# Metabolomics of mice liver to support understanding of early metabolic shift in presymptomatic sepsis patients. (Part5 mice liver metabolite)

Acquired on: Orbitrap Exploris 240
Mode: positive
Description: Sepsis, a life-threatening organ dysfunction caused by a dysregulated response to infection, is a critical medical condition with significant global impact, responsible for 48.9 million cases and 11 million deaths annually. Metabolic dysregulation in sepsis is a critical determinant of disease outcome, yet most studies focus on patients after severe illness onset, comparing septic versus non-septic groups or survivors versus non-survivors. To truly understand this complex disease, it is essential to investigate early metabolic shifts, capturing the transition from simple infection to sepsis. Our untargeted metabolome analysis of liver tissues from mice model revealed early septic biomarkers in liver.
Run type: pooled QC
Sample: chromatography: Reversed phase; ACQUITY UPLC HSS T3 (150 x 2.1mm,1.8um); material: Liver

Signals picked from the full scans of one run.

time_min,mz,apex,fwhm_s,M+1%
8.83,783.553,1.2e6,3,-
8.83,451.276,1.1e6,5,30
8.83,581.232,5.4e5,4,-
8.83,267.172,5.0e5,3,-
8.83,332.160,1.8e5,68,-
8.83,177.993,1.6e5,23,-
8.83,130.963,1.6e5,72,-
8.83,247.227,1.4e5,26,-
8.84,349.259,6.7e5,4,-
8.84,271.238,2.6e5,4,-
8.84,146.974,1.5e5,38,-
8.85,310.310,1.4e6,11,22
8.85,257.211,1.2e6,5,19
8.85,387.214,7.9e5,3,-
8.85,366.285,6.9e5,4,21
8.86,248.258,4.4e5,3,-
8.86,310.201,2.8e5,3,-
8.86,380.301,2.7e5,3,-
8.86,239.070,2.5e5,3,-
8.86,277.237,1.6e5,3,-
8.86,136.022,1.2e5,13,-
8.87,265.216,5.1e5,4,-
8.87,281.247,1.3e5,11,-
8.88,266.209,1.2e6,3,-
8.88,195.102,5.2e5,4,-
8.88,223.097,3.6e5,3,-
8.88,177.091,2.0e5,4,-
8.89,269.248,5.6e5,4,-
8.89,332.293,3.1e5,8,-
8.89,450.824,1.3e5,11,-
8.89,298.877,1.3e5,12,-
8.90,309.119,2.9e5,3,-
8.91,445.277,1.9e5,3,-
8.91,222.112,1.7e5,80,-
8.92,383.204,8.2e5,3,19
8.92,381.297,3.1e5,13,24
8.92,378.249,2.8e5,3,-
8.92,111.044,2.5e5,8,-
8.92,698.263,2.3e5,12,-
8.92,475.448,2.2e5,12,-
8.92,374.326,1.5e5,3,-
8.94,222.183,1.3e6,3,-
8.94,223.064,1.1e6,3,-
8.94,167.055,7.2e5,3,-
8.94,371.101,7.0e5,3,-
8.94,129.055,6.5e5,3,-
8.94,298.082,5.1e5,3,-
8.94,281.173,4.4e5,3,-
8.94,203.128,3.8e5,5,-
8.94,299.062,3.3e5,3,-
8.94,299.079,3.0e5,3,-
8.94,149.045,2.9e5,3,-
8.94,143.070,2.7e5,9,-
8.94,181.071,2.6e5,3,-
8.94,411.094,2.4e5,3,-
8.94,553.408,2.1e5,13,-
8.94,250.178,1.5e5,12,-
8.95,133.086,1.4e5,70,-
8.95,263.889,1.3e5,10,-
8.96,330.210,2.1e5,6,-
8.97,102.091,1.8e5,25,-
8.97,683.294,1.6e5,14,-
8.97,251.185,1.4e5,14,-
8.97,283.175,1.3e5,14,-
8.97,120.102,1.2e5,10,-
8.98,233.211,5.2e5,3,-
8.98,181.050,4.9e5,3,-
8.98,317.115,4.3e5,3,-
8.98,359.291,3.1e5,4,-
8.98,310.201,2.0e5,4,-
8.98,361.327,1.3e5,10,-
8.99,207.174,1.9e5,18,-
8.99,685.436,1.5e5,12,-
8.99,226.141,1.2e5,12,-
9.00,129.055,3.9e5,5,-
9.00,332.331,2.2e5,3,-
9.01,399.235,6.3e5,3,-
9.01,277.237,2.9e5,5,-
9.01,217.143,2.8e5,9,-
9.02,359.243,3.6e5,5,-
9.02,235.169,1.3e5,12,-
9.03,271.227,1.3e6,5,16
9.04,285.242,8.4e5,5,-
9.04,293.209,2.4e5,4,-
9.04,304.175,1.7e5,73,-
9.04,81.070,1.3e5,12,-
9.04,425.363,1.2e5,10,-
9.06,275.258,7.4e5,3,-
9.06,275.222,7.1e5,4,-
9.06,294.920,3.2e5,5,-
9.06,399.179,2.0e5,3,-
9.07,233.190,1.2e6,4,17
9.07,292.284,6.7e5,3,-
9.07,392.281,6.3e5,6,-
9.07,355.215,3.6e5,3,-
9.07,808.589,2.4e5,6,-
9.07,183.174,2.3e5,4,-
9.07,163.112,2.1e5,7,-
9.07,267.925,1.8e5,22,-
9.07,678.338,1.4e5,17,-
9.07,281.912,1.3e5,3,-
9.08,719.492,6.5e5,3,-
9.08,415.248,2.8e5,5,-
9.08,411.253,2.1e5,4,-
9.08,316.321,2.0e5,3,-
9.08,131.070,1.6e5,3,-
9.08,356.248,1.5e5,3,-
9.08,432.280,1.5e5,20,-
9.08,115.075,1.3e5,14,-
9.08,396.240,1.2e5,5,-
9.09,397.236,5.5e5,7,-
9.09,357.245,4.4e5,5,-
9.09,375.255,3.6e5,3,-
9.09,406.297,2.9e5,3,-
9.09,172.153,1.9e5,67,-
9.09,131.961,1.6e5,25,-
9.09,837.678,1.5e5,10,-
9.10,659.481,2.5e5,22,70
9.10,217.106,1.4e5,21,-
9.10,90.091,1.4e5,15,-
9.12,321.166,6.4e5,3,-
9.12,297.082,4.1e5,4,-
9.12,592.128,2.1e5,3,-
9.12,173.078,1.8e5,22,-
9.13,119.959,1.2e5,5,-
9.13,201.204,1.2e5,3,-
9.14,363.320,4.0e5,3,-
9.14,421.323,3.5e5,3,-
9.14,450.825,1.5e5,7,-
9.14,219.174,1.4e5,3,-
9.15,789.036,3.0e5,7,104
9.15,742.719,2.7e5,7,-
9.17,710.532,2.2e5,8,-
9.17,791.032,2.1e5,5,-
9.17,278.888,1.4e5,6,-
9.17,283.175,1.3e5,5,-
9.18,247.227,8.2e5,6,-
9.18,423.242,6.1e5,3,-
9.18,467.205,3.0e5,3,-
9.18,789.481,2.1e5,7,-
9.18,71.086,1.6e5,20,-
9.19,421.223,1.2e6,4,20
9.19,416.268,9.2e5,4,20
9.19,319.284,8.2e5,4,-
9.19,459.179,8.1e5,4,19
9.19,746.932,4.4e5,7,-
9.19,675.511,3.9e5,6,-
9.19,788.370,3.5e5,7,-
9.19,788.425,2.9e5,4,-
9.19,786.973,2.2e5,6,-
9.19,835.393,2.2e5,4,-
9.19,747.038,1.6e5,6,-
9.19,616.463,1.5e5,3,-
9.20,709.435,7.4e5,7,64
9.20,788.205,7.0e5,8,-
9.20,326.378,4.7e5,4,-
9.20,742.880,3.6e5,7,-
9.20,749.612,2.6e5,3,-
9.20,387.274,2.3e5,6,-
9.20,528.411,2.1e5,5,-
9.20,683.294,1.8e5,7,-
9.20,572.437,1.7e5,5,-
9.20,194.116,1.6e5,7,-
9.20,792.308,1.4e5,6,-
9.20,447.346,1.4e5,7,-
9.20,237.221,1.3e5,3,-
9.20,790.039,1.3e5,4,-
9.21,291.253,1.1e6,9,19
9.21,746.721,9.2e5,9,-
9.21,834.274,7.1e5,8,-
9.21,308.280,5.5e5,7,-
9.21,335.279,5.2e5,7,-
9.21,746.352,4.5e5,12,-
9.21,789.258,4.1e5,9,-
9.21,255.232,3.3e5,12,-
9.21,440.358,3.2e5,4,-
9.21,835.688,2.5e5,7,-
9.21,484.385,2.4e5,6,-
9.21,422.311,1.9e5,3,-
9.21,213.185,1.9e5,3,-
9.21,748.087,1.9e5,4,-
9.21,169.086,1.6e5,24,-
9.21,685.436,1.5e5,7,-
9.22,273.185,1.4e6,4,-
9.22,788.038,1.2e6,9,-
9.22,352.306,6.3e5,6,-
9.22,709.134,6.0e5,14,-
9.22,396.332,3.7e5,8,-
9.22,830.153,2.5e5,7,-
9.22,475.449,2.4e5,7,-
9.22,217.143,1.5e5,7,-
9.23,746.510,1.1e6,14,-
9.23,709.335,1.1e6,9,-
9.23,709.235,1.1e6,7,-
9.23,709.184,7.7e5,7,-
9.23,834.392,6.1e5,10,-
9.23,746.878,5.2e5,7,62
9.23,886.540,5.1e5,4,82
9.23,834.569,4.2e5,6,72
9.23,787.702,3.0e5,12,-
9.23,749.295,3.0e5,9,-
9.23,747.666,2.7e5,12,-
9.23,749.506,2.6e5,7,-
9.24,746.562,1.2e6,11,28
9.24,787.871,1.0e6,5,-
9.24,834.216,8.5e5,7,-
9.24,834.450,8.1e5,12,-
9.24,709.286,7.5e5,13,-
9.24,788.259,5.8e5,5,-
9.24,790.865,4.6e5,3,-
9.24,789.147,3.9e5,10,-
9.24,945.507,3.2e5,8,-
9.24,711.881,2.8e5,7,-
9.24,791.313,2.1e5,5,-
9.24,887.789,1.9e5,5,-
9.24,837.505,1.8e5,8,-
9.25,746.615,1.3e6,7,-
9.25,394.280,1.2e6,5,23
9.25,787.982,1.1e6,10,-
9.25,746.773,8.6e5,5,66
9.25,791.091,8.0e5,5,-
9.25,746.404,7.6e5,6,-
9.25,709.384,7.1e5,9,61
9.25,709.085,6.7e5,5,-
9.25,746.827,5.8e5,5,62
9.25,675.653,5.3e5,5,-
9.25,749.400,4.9e5,4,-
9.25,791.033,4.9e5,4,-
9.25,788.316,4.7e5,9,-
9.25,834.508,4.7e5,5,-
9.25,835.509,4.7e5,7,-
9.25,886.290,4.2e5,11,-
9.25,95.086,4.2e5,6,-
9.25,789.091,4.1e5,5,108
9.25,945.309,4.0e5,6,-
9.25,835.805,3.7e5,6,-
9.25,790.920,3.6e5,8,-
9.25,415.210,3.5e5,5,-
9.25,323.200,3.5e5,5,-
9.25,887.603,3.3e5,5,-
9.25,747.720,3.1e5,14,-
9.25,945.443,3.0e5,9,-
9.25,783.978,3.0e5,9,-
9.25,783.811,2.3e5,3,-
9.25,837.444,2.3e5,5,-
9.25,791.367,1.8e5,5,-
9.25,637.970,1.8e5,12,-
9.26,292.248,1.3e6,3,-
9.26,787.927,1.2e6,11,-
9.26,746.457,1.0e6,9,-
9.26,787.815,1.0e6,10,77
9.26,886.167,7.8e5,3,-
9.26,675.605,7.7e5,5,-
9.26,787.758,6.7e5,5,185
9.26,945.376,6.6e5,6,-
9.26,886.353,6.3e5,7,-
9.26,886.416,5.6e5,7,-
9.26,834.157,5.3e5,13,-
9.26,579.404,5.3e5,3,-
9.26,742.822,5.2e5,5,-
9.26,886.479,5.1e5,4,-
9.26,385.293,4.9e5,3,-
9.26,318.244,4.9e5,4,-
9.26,784.036,4.8e5,3,-
9.26,886.229,4.6e5,9,-
9.26,301.218,4.3e5,3,-
9.26,837.387,4.1e5,3,-
9.26,201.185,3.6e5,3,-
9.26,372.347,3.3e5,3,-
9.26,829.979,3.3e5,4,-
9.26,306.264,3.2e5,4,-
9.26,675.463,3.1e5,8,-
9.26,790.205,2.8e5,4,-
9.26,747.983,2.5e5,9,-
9.26,713.183,1.9e5,7,-
9.28,487.231,1.1e6,4,-
9.28,465.249,1.1e6,4,-
9.28,834.333,9.0e5,9,-
9.28,746.668,9.0e5,11,-
9.28,834.097,7.6e5,5,-
9.28,363.311,7.5e5,4,-
9.28,709.485,7.3e5,5,-
9.28,789.313,4.7e5,8,-
9.28,834.038,4.4e5,9,-
9.28,709.535,4.1e5,11,-
9.28,109.101,4.1e5,5,-
9.28,790.979,3.8e5,5,-
9.28,503.205,3.6e5,4,-
9.28,833.979,2.0e5,7,-
9.28,945.710,2.0e5,5,-
9.29,268.227,9.8e5,4,-
9.29,675.557,5.3e5,3,-
9.29,310.237,3.6e5,3,-
9.29,233.190,3.3e5,4,-
9.29,747.613,3.1e5,14,-
9.29,945.241,2.9e5,11,146
9.29,709.035,2.9e5,6,-
9.29,886.600,2.8e5,4,-
9.29,637.469,2.6e5,18,-
9.30,191.179,9.2e5,4,-
9.31,710.333,4.8e5,9,-
9.31,789.203,2.4e5,5,-
9.32,373.306,5.5e5,4,-
9.34,115.039,1.6e5,18,-
9.35,429.319,6.6e5,4,20
9.35,387.274,5.6e5,9,-
9.35,531.257,5.1e5,4,-
9.35,407.337,2.0e5,3,-
9.35,214.217,1.5e5,3,-
9.37,542.324,3.9e5,3,-
9.38,247.227,4.7e5,5,-
9.38,298.877,1.3e5,5,-
9.41,253.216,1.8e5,9,-
9.41,443.241,1.7e5,5,-
9.42,397.271,1.2e6,11,30
9.42,405.285,7.7e5,5,-
9.42,342.308,5.5e5,11,-
9.42,390.358,3.7e5,11,-
9.42,473.345,2.4e5,3,-
9.42,741.962,1.3e5,6,-
9.42,282.279,1.3e5,7,-
9.43,271.190,4.4e5,4,-
9.43,739.605,3.8e5,7,46
9.43,267.268,2.7e5,11,-
9.43,402.339,2.4e5,9,-
9.43,288.217,2.1e5,3,-
9.43,413.251,1.4e5,3,-
9.43,416.354,1.3e5,5,-
9.44,719.445,2.7e5,5,74
9.44,293.173,2.2e5,4,-
9.44,349.181,1.6e5,5,-
9.44,407.294,1.5e5,9,-
9.45,697.432,4.9e5,6,79
9.45,518.324,4.8e5,4,-
9.45,344.226,3.1e5,9,-
9.45,361.323,2.5e5,12,-
9.45,364.227,1.9e5,4,-
9.45,623.453,1.8e5,12,-
9.46,371.327,1.1e6,4,22
9.46,393.309,2.0e5,3,-
9.46,601.440,1.7e5,13,-
9.47,675.419,6.1e5,5,68
9.47,615.456,2.4e5,20,92
9.48,592.373,1.3e6,4,34
9.48,653.406,9.8e5,5,74
9.48,214.217,1.4e5,3,-
9.49,746.562,1.7e5,5,-
9.50,609.379,1.4e6,7,72
9.50,704.514,1.6e5,3,-
9.50,601.942,1.2e5,8,-
9.50,215.093,1.2e5,14,-
9.52,258.243,1.0e6,6,16
9.52,660.489,1.9e5,3,-
9.54,636.399,1.0e6,4,41
9.54,616.462,2.0e5,9,-
9.55,425.215,9.7e5,4,22
9.55,107.070,9.2e5,5,-
9.55,329.159,9.0e5,4,19
9.55,269.209,3.2e5,4,-
9.55,528.411,2.9e5,4,-
9.55,572.437,2.2e5,4,-
9.55,361.222,2.1e5,4,-
9.55,264.253,2.0e5,3,-
9.55,434.276,1.8e5,3,-
9.55,469.294,1.2e5,8,-
9.56,280.225,2.7e5,5,-
9.56,484.384,2.6e5,4,-
9.57,680.425,8.1e5,4,37
9.57,600.468,6.7e5,4,34
9.57,440.358,2.8e5,3,-
9.57,408.253,2.0e5,8,-
9.57,279.232,1.5e5,18,-
9.58,291.253,8.8e5,4,-
9.58,494.324,3.8e5,4,-
9.58,308.280,3.7e5,4,-
9.58,396.332,3.0e5,3,-
9.58,352.306,2.3e5,4,-
9.58,297.242,1.3e5,7,-
9.59,284.331,6.1e5,6,23
9.59,335.279,2.3e5,5,-
9.60,330.337,5.8e5,4,-
9.60,936.568,4.8e5,8,58
9.60,579.426,1.4e5,9,-
9.60,115.039,1.4e5,8,-
9.61,455.288,1.1e6,9,53
9.61,892.542,8.4e5,8,56
9.61,724.451,4.5e5,4,44
9.61,341.172,2.3e5,4,-
9.61,644.494,2.3e5,4,-
9.61,250.178,2.1e5,19,-
9.61,253.216,1.7e5,9,-
9.61,298.274,1.5e5,6,-
9.62,320.243,2.2e5,6,-
9.64,848.515,1.0e6,9,54
9.64,433.274,4.1e5,9,51
9.64,241.216,2.2e5,6,-
9.64,452.280,1.8e5,8,-
9.65,804.489,1.3e6,9,58
9.65,387.274,2.2e5,5,-
9.65,768.478,1.7e5,3,-
